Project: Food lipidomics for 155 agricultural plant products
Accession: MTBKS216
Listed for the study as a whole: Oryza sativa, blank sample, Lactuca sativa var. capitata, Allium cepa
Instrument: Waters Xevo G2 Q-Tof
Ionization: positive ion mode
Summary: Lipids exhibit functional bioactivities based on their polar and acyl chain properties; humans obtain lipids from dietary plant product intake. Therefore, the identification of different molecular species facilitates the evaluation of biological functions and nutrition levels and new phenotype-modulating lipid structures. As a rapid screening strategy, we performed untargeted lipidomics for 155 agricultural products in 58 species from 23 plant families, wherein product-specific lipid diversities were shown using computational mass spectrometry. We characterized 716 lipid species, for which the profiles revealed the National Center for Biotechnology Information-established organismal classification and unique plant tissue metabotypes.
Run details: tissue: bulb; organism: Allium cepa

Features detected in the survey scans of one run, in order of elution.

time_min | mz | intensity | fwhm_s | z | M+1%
1.90 | 496.340 | 6.2e2 | 5 | 1 | 35
1.90 | 356.323 | 3.7e2 | 2 | - | -
1.90 | 332.312 | 2.3e2 | 5 | - | -
1.91 | 523.346 | 3.9e2 | 2 | - | -
1.91 | 197.003 | 2.7e2 | 5 | - | -
1.93 | 326.311 | 4.5e2 | 3 | - | -
1.93 | 144.985 | 3.1e2 | 2 | - | -
1.93 | 139.046 | 2.8e2 | 3 | - | -
1.93 | 267.009 | 2.9e2 | 3 | - | -
1.93 | 382.336 | 3.6e2 | 5 | - | -
1.93 | 131.052 | 2.9e2 | 2 | - | -
1.94 | 300.287 | 5.5e2 | 4 | - | -
1.94 | 171.146 | 3.8e2 | 8 | - | -
1.94 | 289.276 | 2.6e2 | 3 | - | -
1.94 | 118.086 | 6.9e2 | 4 | - | -
1.95 | 266.995 | 3.2e2 | 2 | - | -
1.96 | 199.171 | 3.3e2 | 3 | - | -
1.96 | 688.496 | 2.6e2 | 7 | - | -
1.96 | 118.090 | 4.7e2 | 3 | - | -
1.98 | 324.277 | 3.2e2 | 1 | - | -
1.98 | 107.072 | 2.6e2 | 2 | - | -
1.98 | 188.961 | 6.7e2 | 2 | - | -
1.98 | 275.255 | 5.3e2 | 3 | - | -
1.98 | 353.271 | 3.8e2 | 2 | - | -
1.98 | 398.322 | 2.5e2 | 1 | - | -
1.99 | 522.360 | 5.2e2 | 8 | - | -
2.00 | 113.042 | 3.3e2 | 1 | - | -
2.01 | 347.331 | 3.5e2 | 3 | - | -
2.01 | 190.957 | 9.1e2 | 13 | - | -
2.01 | 308.294 | 4.1e2 | 4 | - | -
2.01 | 522.341 | 7.4e2 | 3 | - | -
2.01 | 326.307 | 7.3e2 | 7 | - | -
2.02 | 144.985 | 3.8e2 | 8 | - | -
2.05 | 318.298 | 2.4e2 | 3 | - | -
2.06 | 170.127 | 5.8e2 | 5 | - | -
2.06 | 372.346 | 2.9e2 | 3 | - | -
2.07 | 688.487 | 2.9e2 | 2 | - | -
2.09 | 149.026 | 4.5e2 | 2 | - | -
2.09 | 129.106 | 2.8e2 | 2 | - | -
2.09 | 170.131 | 7.4e2 | 4 | - | -
2.10 | 179.068 | 4.0e2 | 4 | - | -
2.10 | 129.099 | 2.9e2 | 3 | - | -
2.10 | 358.369 | 8.0e2 | 2 | - | -
2.10 | 300.292 | 4.4e2 | 4 | - | -
2.10 | 354.299 | 4.3e2 | 4 | - | -
2.11 | 313.366 | 6.1e2 | 2 | - | -
2.12 | 359.337 | 7.3e2 | 4 | - | -
2.13 | 171.151 | 3.9e2 | 7 | - | -
2.14 | 383.309 | 9.1e2 | 2 | - | -
2.14 | 312.360 | 4.6e2 | 4 | - | -
2.15 | 344.321 | 4.3e2 | 3 | - | -
2.15 | 691.239 | 6.1e2 | 4 | - | -
2.15 | 1131.750 | 4.9e2 | 3 | - | -
2.16 | 567.307 | 6.4e2 | 4 | - | -
2.17 | 593.348 | 3.3e2 | 3 | - | -
2.17 | 129.106 | 3.1e2 | 2 | - | -
2.17 | 566.064 | 2.5e2 | 3 | - | -
2.19 | 196.999 | 3.9e2 | 3 | - | -
2.19 | 279.162 | 2.4e2 | 2 | - | -
2.20 | 179.072 | 5.1e2 | 4 | - | -
2.20 | 570.377 | 4.0e2 | 4 | - | -
2.20 | 149.020 | 3.8e2 | 3 | - | -
2.20 | 139.050 | 2.9e2 | 6 | - | -
2.21 | 344.315 | 2.5e2 | 4 | - | -
2.22 | 188.958 | 7.5e2 | 14 | - | -
2.22 | 688.483 | 3.2e2 | 3 | - | -
2.25 | 355.285 | 6.7e2 | 7 | 1 | 28
2.27 | 263.237 | 8.2e2 | 5 | - | -
2.27 | 332.281 | 7.2e2 | 5 | - | -
2.27 | 300.285 | 5.9e2 | 7 | - | -
2.27 | 337.270 | 5.2e2 | 5 | - | -
2.28 | 185.118 | 5.9e2 | 5 | - | -
2.31 | 300.291 | 4.8e2 | 9 | - | -
2.31 | 144.985 | 4.5e2 | 5 | - | -
2.31 | 241.203 | 3.8e2 | 4 | - | -
2.33 | 170.130 | 7.3e2 | 10 | - | -
2.34 | 256.264 | 6.9e2 | 4 | - | -
2.34 | 171.148 | 3.6e2 | 1 | - | -
2.34 | 207.160 | 3.0e2 | 7 | - | -
2.34 | 688.513 | 2.6e2 | 6 | - | -
2.35 | 111.091 | 2.9e2 | 1 | - | -
2.35 | 315.259 | 3.3e2 | 1 | - | -
2.37 | 170.125 | 4.5e2 | 2 | - | -
2.37 | 188.966 | 4.4e2 | 3 | - | -
2.37 | 144.982 | 3.8e2 | 12 | - | -
2.37 | 391.287 | 3.5e2 | 2 | - | -
2.37 | 372.352 | 5.0e2 | 3 | 1 | 30
2.38 | 241.204 | 2.4e2 | 3 | - | -
2.38 | 196.993 | 7.1e2 | 1 | - | -
2.39 | 111.092 | 2.5e2 | 2 | - | -
2.40 | 129.102 | 2.9e2 | 5 | - | -
2.41 | 188.958 | 7.2e2 | 5 | - | -
2.41 | 171.150 | 6.2e2 | 2 | - | -
2.41 | 118.087 | 5.0e2 | 4 | - | -
2.41 | 371.096 | 2.4e2 | 2 | - | -
2.42 | 190.959 | 9.1e2 | 9 | - | -
2.42 | 149.932 | 7.8e2 | 13 | - | -
2.43 | 282.283 | 4.2e2 | 1 | - | -
2.43 | 494.186 | 3.0e2 | 2 | - | -
2.43 | 207.154 | 3.0e2 | 3 | - | -
2.45 | 580.386 | 4.4e2 | 1 | - | -
2.46 | 241.202 | 4.3e2 | 3 | - | -
2.47 | 283.261 | 3.4e2 | 1 | - | -
2.47 | 342.302 | 3.4e2 | 3 | - | -
2.47 | 198.160 | 2.4e2 | 2 | - | -
2.48 | 139.043 | 4.6e2 | 4 | - | -
2.48 | 688.484 | 3.4e2 | 7 | - | -
2.48 | 336.321 | 3.2e2 | 1 | - | -
2.49 | 282.279 | 6.4e2 | 5 | - | -
2.49 | 316.287 | 4.0e2 | 2 | - | -
2.49 | 171.145 | 3.5e2 | 3 | - | -
2.49 | 354.335 | 2.9e2 | 2 | - | -
2.49 | 374.346 | 2.6e2 | 2 | - | -
2.50 | 374.366 | 6.1e2 | 2 | - | -
2.50 | 283.278 | 3.1e2 | 2 | - | -
2.50 | 118.088 | 5.1e2 | 2 | - | -
2.50 | 114.092 | 2.6e2 | 1 | - | -
2.51 | 188.962 | 5.7e2 | 2 | - | -
2.51 | 131.054 | 3.3e2 | 2 | - | -
2.51 | 446.333 | 3.2e2 | 2 | - | -
2.52 | 207.163 | 2.4e2 | 2 | - | -
2.52 | 342.300 | 3.0e2 | 1 | - | -
2.53 | 188.958 | 8.7e2 | 12 | - | -
2.53 | 146.979 | 2.5e2 | 2 | - | -
2.53 | 601.430 | 2.4e2 | 3 | - | -
2.53 | 600.417 | 5.7e2 | 2 | - | -
2.53 | 357.296 | 4.9e2 | 2 | - | -
2.53 | 303.289 | 3.7e2 | 3 | - | -
2.54 | 414.303 | 8.1e2 | 2 | 1 | 33
2.54 | 171.152 | 5.0e2 | 3 | - | -
2.54 | 144.986 | 3.5e2 | 3 | - | -
2.54 | 523.204 | 3.1e2 | 3 | - | -
2.54 | 339.281 | 3.0e2 | 2 | - | -
2.54 | 300.296 | 2.7e2 | 2 | - | -
2.54 | 476.225 | 2.7e2 | 1 | - | -
2.55 | 129.101 | 4.1e2 | 3 | - | -
2.56 | 174.124 | 3.0e2 | 1 | - | -
2.56 | 170.120 | 2.3e2 | 4 | - | -
2.56 | 170.127 | 7.2e2 | 8 | - | -
2.57 | 600.424 | 2.9e2 | 3 | - | -
2.57 | 271.271 | 4.9e2 | 3 | - | -
2.57 | 241.202 | 4.7e2 | 2 | - | -
2.57 | 144.980 | 9.3e2 | 1 | - | -
2.57 | 282.281 | 3.1e2 | 2 | - | -
2.59 | 391.282 | 4.6e2 | 5 | - | -
2.59 | 594.402 | 3.7e2 | 2 | - | -
2.59 | 379.280 | 3.9e2 | 2 | - | -
2.60 | 342.307 | 4.8e2 | 2 | - | -
2.61 | 190.959 | 5.7e2 | 5 | - | -
2.61 | 339.289 | 4.8e2 | 1 | - | -
2.61 | 171.148 | 3.7e2 | 3 | - | -
2.61 | 714.492 | 3.5e2 | 2 | - | -
2.61 | 207.159 | 3.3e2 | 1 | - | -
2.61 | 594.421 | 2.4e2 | 4 | - | -
2.62 | 472.351 | 6.5e2 | 5 | 1 | 48
2.62 | 371.100 | 2.9e2 | 3 | - | -
2.63 | 328.320 | 7.1e2 | 2 | - | -
2.63 | 472.342 | 6.9e2 | 5 | - | -
2.63 | 338.336 | 2.5e2 | 2 | - | -
2.63 | 342.300 | 6.6e2 | 3 | - | -
2.63 | 436.333 | 3.3e2 | 2 | - | -
2.63 | 454.339 | 3.0e2 | 3 | - | -
2.63 | 371.092 | 2.4e2 | 3 | - | -
2.64 | 149.025 | 6.9e2 | 2 | - | -
2.64 | 118.084 | 3.4e2 | 6 | - | -
2.64 | 171.144 | 2.8e2 | 4 | - | -
2.64 | 391.291 | 2.6e2 | 1 | - | -
2.65 | 147.931 | 9.6e2 | 36 | - | -
2.65 | 282.222 | 7.9e2 | 2 | - | -
2.65 | 329.324 | 2.4e2 | 1 | - | -
2.66 | 424.349 | 4.5e2 | 2 | - | -
2.66 | 566.362 | 4.1e2 | 2 | - | -
2.66 | 454.328 | 6.0e2 | 2 | - | -
2.66 | 567.394 | 4.2e2 | 5 | - | -
2.66 | 146.978 | 3.2e2 | 3 | - | -
2.66 | 354.306 | 2.7e2 | 2 | - | -
2.67 | 199.171 | 5.2e2 | 2 | - | -
2.68 | 129.101 | 3.7e2 | 1 | - | -
2.68 | 284.290 | 2.5e2 | 2 | - | -
2.68 | 688.486 | 5.8e2 | 2 | - | -
2.68 | 283.267 | 3.1e2 | 1 | - | -
2.68 | 455.350 | 2.5e2 | 2 | - | -
2.69 | 144.983 | 5.1e2 | 2 | - | -
2.69 | 175.150 | 2.9e2 | 3 | - | -
2.69 | 418.333 | 2.8e2 | 2 | - | -
2.69 | 444.368 | 2.6e2 | 2 | - | -
2.69 | 271.282 | 3.0e2 | 2 | - | -
2.70 | 193.161 | 6.5e2 | 3 | - | -
2.70 | 211.171 | 5.0e2 | 2 | - | -
2.70 | 173.133 | 3.9e2 | 3 | - | -
2.70 | 226.179 | 3.1e2 | 2 | - | -
2.70 | 270.248 | 4.5e2 | 2 | - | -
2.71 | 170.128 | 5.5e2 | 4 | - | -
2.71 | 445.399 | 3.1e2 | 2 | - | -
2.71 | 438.356 | 5.8e2 | 3 | - | -
2.71 | 444.382 | 4.9e2 | 2 | - | -
2.72 | 688.508 | 3.8e2 | 2 | - | -
2.73 | 139.044 | 4.0e2 | 2 | - | -
2.73 | 283.262 | 2.4e2 | 3 | - | -
2.73 | 229.195 | 4.2e2 | 1 | - | -
2.74 | 566.386 | 9.5e2 | 4 | 1 | 34
2.74 | 167.035 | 2.8e2 | 3 | - | -
2.74 | 412.349 | 4.7e2 | 3 | - | -
2.74 | 338.337 | 4.5e2 | 2 | - | -
2.75 | 190.958 | 8.9e2 | 13 | - | -
2.75 | 567.393 | 3.7e2 | 5 | - | -
2.75 | 149.027 | 3.3e2 | 3 | - | -
2.75 | 436.352 | 3.0e2 | 2 | - | -
2.75 | 436.342 | 4.8e2 | 2 | - | -
2.75 | 369.355 | 2.7e2 | 2 | - | -
2.76 | 170.124 | 5.2e2 | 3 | - | -
2.77 | 130.049 | 2.4e2 | 3 | - | -
2.78 | 241.198 | 2.8e2 | 2 | - | -
2.78 | 710.485 | 3.9e2 | 1 | - | -
2.78 | 118.086 | 3.8e2 | 5 | - | -
2.79 | 394.325 | 2.4e2 | 4 | - | -
2.79 | 170.133 | 4.5e2 | 2 | - | -
2.79 | 139.046 | 3.6e2 | 2 | - | -
2.79 | 329.321 | 2.5e2 | 3 | - | -
2.80 | 149.022 | 5.5e2 | 3 | - | -
2.80 | 102.093 | 2.6e2 | 1 | - | -
2.80 | 689.493 | 2.4e2 | 1 | - | -
2.80 | 329.327 | 2.5e2 | 4 | - | -
2.81 | 418.325 | 2.8e2 | 2 | - | -
2.81 | 149.928 | 6.3e2 | 2 | - | -
2.81 | 710.484 | 3.7e2 | 2 | - | -
2.82 | 412.327 | 5.1e2 | 3 | - | -
2.82 | 149.937 | 3.6e2 | 2 | - | -
2.83 | 129.104 | 2.7e2 | 6 | - | -
2.83 | 444.382 | 5.3e2 | 3 | - | -
2.83 | 175.147 | 5.0e2 | 2 | - | -
2.83 | 394.330 | 3.5e2 | 8 | - | -
2.83 | 181.163 | 2.7e2 | 3 | - | -
2.83 | 431.390 | 2.6e2 | 2 | - | -
2.83 | 198.185 | 2.4e2 | 3 | - | -
2.84 | 193.159 | 8.9e2 | 3 | - | -
2.84 | 211.166 | 5.4e2 | 4 | - | -
2.84 | 710.476 | 4.0e2 | 1 | - | -
2.84 | 175.151 | 2.8e2 | 3 | - | -
2.85 | 226.183 | 3.9e2 | 1 | - | -
2.85 | 167.033 | 3.1e2 | 2 | - | -
2.85 | 241.207 | 2.7e2 | 2 | - | -
2.85 | 690.521 | 3.8e2 | 2 | - | -
2.85 | 130.046 | 3.2e2 | 2 | - | -
2.85 | 329.329 | 3.0e2 | 4 | - | -
2.85 | 413.345 | 2.5e2 | 2 | - | -
2.85 | 271.227 | 2.4e2 | 2 | - | -
2.86 | 436.347 | 4.2e2 | 2 | - | -
2.87 | 420.350 | 6.2e2 | 2 | - | -
2.87 | 199.169 | 3.4e2 | 2 | - | -
2.87 | 190.954 | 5.6e2 | 2 | - | -
2.87 | 392.291 | 4.4e2 | 2 | - | -
2.87 | 689.493 | 2.8e2 | 2 | - | -
2.87 | 129.101 | 2.5e2 | 3 | - | -
2.88 | 391.278 | 5.5e2 | 3 | - | -
2.88 | 439.345 | 4.0e2 | 3 | - | -
2.88 | 118.091 | 3.2e2 | 4 | - | -
2.88 | 188.957 | 8.2e2 | 3 | - | -
2.88 | 566.379 | 7.8e2 | 1 | 1 | 38
2.89 | 422.366 | 6.8e2 | 2 | - | -
2.89 | 412.342 | 6.1e2 | 3 | - | -
2.89 | 328.317 | 4.5e2 | 4 | - | -
2.90 | 190.961 | 8.8e2 | 1 | - | -
2.91 | 190.955 | 5.2e2 | 2 | - | -
2.91 | 219.178 | 2.9e2 | 1 | - | -
2.91 | 394.312 | 4.3e2 | 2 | - | -
2.91 | 342.299 | 3.3e2 | 3 | - | -
2.91 | 439.353 | 3.2e2 | 2 | - | -
2.92 | 412.334 | 7.0e2 | 4 | - | -
2.92 | 241.210 | 3.3e2 | 2 | - | -
2.93 | 118.091 | 3.5e2 | 1 | - | -
2.93 | 167.039 | 2.7e2 | 2 | - | -
2.93 | 171.149 | 6.6e2 | 2 | - | -
2.93 | 170.133 | 6.1e2 | 2 | - | -
2.93 | 279.158 | 4.0e2 | 3 | - | -
2.93 | 207.167 | 3.1e2 | 2 | - | -
2.93 | 223.065 | 2.8e2 | 2 | - | -
2.93 | 470.325 | 4.3e2 | 2 | - | -
2.94 | 359.310 | 4.2e2 | 2 | - | -
2.94 | 695.475 | 3.4e2 | 2 | - | -
2.94 | 502.402 | 3.3e2 | 3 | - | -
2.94 | 710.477 | 2.6e2 | 4 | - | -
2.95 | 118.085 | 4.7e2 | 6 | - | -
2.95 | 439.367 | 3.5e2 | 4 | - | -
2.95 | 328.328 | 4.3e2 | 2 | - | -
2.95 | 207.158 | 3.7e2 | 3 | - | -
2.96 | 464.375 | 3.6e2 | 3 | - | -
2.97 | 688.491 | 6.4e2 | 11 | - | -
2.97 | 688.516 | 2.7e2 | 2 | - | -
2.97 | 566.377 | 5.3e2 | 3 | - | -
2.97 | 481.417 | 2.4e2 | 4 | - | -
2.98 | 171.149 | 5.0e2 | 2 | - | -
2.98 | 129.101 | 3.1e2 | 3 | - | -
2.98 | 188.958 | 8.3e2 | 12 | - | -
2.98 | 690.501 | 5.3e2 | 2 | - | -
2.98 | 341.297 | 4.3e2 | 2 | - | -
2.98 | 710.467 | 3.2e2 | 1 | - | -
2.99 | 219.173 | 2.5e2 | 1 | - | -
3.00 | 139.044 | 2.6e2 | 2 | - | -
3.01 | 480.412 | 6.8e2 | 3 | - | -
3.01 | 421.347 | 4.1e2 | 1 | - | -
3.01 | 817.560 | 4.0e2 | 2 | - | -
3.01 | 816.575 | 2.8e2 | 2 | - | -
3.01 | 464.358 | 2.4e2 | 2 | - | -
3.01 | 310.318 | 7.5e2 | 2 | - | -
3.01 | 439.353 | 7.1e2 | 1 | - | -
3.02 | 450.355 | 3.4e2 | 3 | - | -
3.02 | 412.349 | 2.4e2 | 4 | - | -
3.02 | 573.490 | 2.4e2 | 1 | - | -
3.03 | 566.382 | 4.8e2 | 8 | - | -
3.03 | 412.332 | 4.4e2 | 3 | - | -
3.05 | 191.072 | 5.4e2 | 3 | - | -
3.05 | 418.336 | 3.7e2 | 6 | 1 | 36
3.06 | 149.930 | 8.5e2 | 13 | - | -
3.06 | 394.329 | 4.0e2 | 4 | - | -
3.06 | 422.366 | 2.4e2 | 4 | - | -
3.08 | 439.349 | 6.2e2 | 8 | - | -
3.09 | 394.287 | 8.6e2 | 6 | - | -
3.09 | 113.132 | 6.9e2 | 5 | - | -
3.09 | 524.397 | 4.7e2 | 7 | - | -
3.09 | 464.338 | 2.8e2 | 9 | - | -
3.12 | 436.340 | 8.2e2 | 8 | - | -
3.12 | 118.086 | 4.5e2 | 9 | - | -
3.12 | 671.477 | 3.4e2 | 6 | - | -
3.14 | 478.355 | 6.3e2 | 6 | - | -
3.14 | 171.132 | 5.9e2 | 5 | - | -
3.14 | 251.125 | 5.1e2 | 6 | - | -
3.14 | 210.080 | 4.6e2 | 8 | - | -
3.14 | 572.398 | 4.1e2 | 4 | - | -
3.16 | 198.160 | 2.4e2 | 7 | - | -
3.17 | 170.128 | 7.2e2 | 15 | - | -
3.17 | 421.354 | 2.9e2 | 9 | - | -
3.18 | 691.508 | 2.7e2 | 1 | - | -
3.19 | 394.323 | 4.9e2 | 3 | - | -
3.19 | 259.192 | 3.2e2 | 6 | - | -
3.20 | 758.571 | 3.6e2 | 5 | - | -
3.20 | 690.505 | 4.2e2 | 8 | - | -
3.20 | 190.955 | 9.7e2 | 1 | - | -
3.21 | 784.556 | 5.5e2 | 2 | - | -
3.21 | 111.091 | 2.6e2 | 3 | - | -
3.23 | 207.157 | 2.5e2 | 4 | - | -
3.24 | 342.305 | 3.9e2 | 2 | - | -
3.24 | 454.392 | 3.4e2 | 10 | - | -
3.24 | 183.100 | 3.4e2 | 2 | - | -
3.24 | 279.163 | 9.0e2 | 4 | - | -
3.24 | 338.339 | 7.6e2 | 6 | - | -
3.24 | 261.151 | 2.4e2 | 2 | - | -
3.24 | 472.342 | 4.2e2 | 4 | - | -
3.24 | 342.293 | 3.4e2 | 2 | - | -
3.24 | 219.174 | 3.3e2 | 2 | - | -
3.24 | 139.046 | 2.8e2 | 5 | - | -
3.25 | 190.960 | 6.9e2 | 3 | - | -
3.25 | 171.149 | 4.6e2 | 7 | - | -
3.25 | 421.351 | 4.1e2 | 1 | - | -
3.25 | 438.361 | 8.6e2 | 4 | - | -
3.25 | 280.158 | 3.4e2 | 5 | - | -
3.26 | 188.957 | 9.2e2 | 2 | - | -
3.26 | 1148.835 | 5.7e2 | 2 | - | -
3.26 | 150.028 | 3.4e2 | 2 | - | -
3.26 | 171.153 | 4.3e2 | 2 | - | -
3.26 | 144.983 | 3.4e2 | 2 | - | -
3.27 | 149.930 | 7.3e2 | 3 | - | -
3.27 | 587.409 | 2.4e2 | 2 | - | -
3.27 | 1147.835 | 2.4e2 | 2 | - | -
3.27 | 393.283 | 3.2e2 | 2 | - | -
3.27 | 199.171 | 2.7e2 | 2 | - | -
3.28 | 688.491 | 5.3e2 | 3 | - | -
3.28 | 714.486 | 4.0e2 | 3 | - | -
3.28 | 480.398 | 6.1e2 | 4 | - | -
3.28 | 118.085 | 5.6e2 | 3 | - | -
3.28 | 209.084 | 5.1e2 | 2 | - | -
3.28 | 313.330 | 3.4e2 | 2 | - | -
3.28 | 712.504 | 3.0e2 | 6 | - | -
3.29 | 279.160 | 7.8e2 | 13 | - | -
3.30 | 139.042 | 5.0e2 | 2 | - | -
3.30 | 207.154 | 2.8e2 | 2 | - | -
3.30 | 690.506 | 4.2e2 | 3 | 1 | 52
3.30 | 710.473 | 2.6e2 | 2 | - | -
3.31 | 422.368 | 9.7e2 | 5 | - | -
3.31 | 716.532 | 4.3e2 | 3 | - | -
3.31 | 481.400 | 3.2e2 | 2 | - | -
3.31 | 566.380 | 4.5e2 | 8 | - | -
3.31 | 393.291 | 3.4e2 | 3 | - | -
3.31 | 715.503 | 3.2e2 | 5 | - | -
3.32 | 395.339 | 2.5e2 | 4 | - | -
3.33 | 144.980 | 3.0e2 | 3 | - | -
3.33 | 782.566 | 2.7e2 | 4 | - | -
3.34 | 149.932 | 8.3e2 | 10 | - | -
3.34 | 368.316 | 6.6e2 | 5 | - | -
3.34 | 499.373 | 3.1e2 | 3 | - | -
3.35 | 704.537 | 5.3e2 | 5 | - | -
3.35 | 303.305 | 3.9e2 | 4 | - | -
3.35 | 801.574 | 2.6e2 | 4 | - | -
3.36 | 800.586 | 5.1e2 | 6 | - | -
3.38 | 798.565 | 6.2e2 | 7 | - | -
3.38 | 690.497 | 6.1e2 | 5 | - | -
3.38 | 575.496 | 5.6e2 | 3 | - | -
3.38 | 608.488 | 4.0e2 | 6 | 1 | 58
3.38 | 798.541 | 3.6e2 | 6 | - | -
3.39 | 1172.924 | 9.5e2 | 4 | - | -
